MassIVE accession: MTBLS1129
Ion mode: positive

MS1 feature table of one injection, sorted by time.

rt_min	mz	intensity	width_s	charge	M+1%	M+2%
1.82	549.131	7.0e3	2	1	20	-
1.83	417.202	8.4e3	3	2	40	-
1.83	336.178	5.5e3	3	-	-	-
1.84	246.206	2.1e4	3	-	-	-
1.86	351.164	1.3e4	3	2	37	-
1.86	434.189	2.2e4	2	1	23	-
1.86	167.013	9.5e3	53	-	-	-
1.86	456.169	6.9e3	2	-	-	-
1.87	349.714	7.2e3	3	2	32	-
1.87	280.674	6.1e3	2	2	35	-
1.87	355.038	8.5e3	2	-	-	-
1.87	358.213	6.1e3	2	-	-	-
1.87	327.060	6.0e3	2	-	-	-
1.87	630.081	5.3e3	3	-	-	-
1.88	346.033	8.7e3	1	2	22	-
1.88	542.064	6.3e3	3	-	-	-
1.88	321.158	5.6e3	2	-	-	-
1.88	354.029	5.7e3	2	-	-	-
1.89	249.097	6.8e3	2	-	-	-
1.89	358.702	5.4e3	2	-	-	-
1.90	254.161	5.6e3	2	-	-	-
1.90	263.068	6.8e3	3	-	-	-
1.90	251.045	5.6e3	3	-	-	-
1.91	120.338	4.1e4	2	-	-	-
1.91	149.060	3.1e4	3	1	10	-
1.91	369.113	2.5e4	2	1	16	-
1.91	102.047	2.2e4	2	-	-	-
1.91	91.054	2.0e4	2	1	8	-
1.91	119.073	1.7e4	2	-	-	-
1.91	131.049	1.5e4	1	1	14	-
1.91	267.029	1.5e4	2	-	-	-
1.91	93.070	1.3e4	2	1	11	-
1.91	77.039	1.2e4	3	-	-	-
1.91	204.034	1.0e4	3	1	10	-
1.91	333.990	9.6e3	3	-	-	-
1.91	188.068	9.1e3	3	-	-	-
1.91	117.056	5.9e3	3	-	-	-
1.91	453.065	5.7e3	2	-	-	-
1.91	246.206	1.5e4	3	-	-	-
1.91	382.197	1.3e4	2	2	39	-
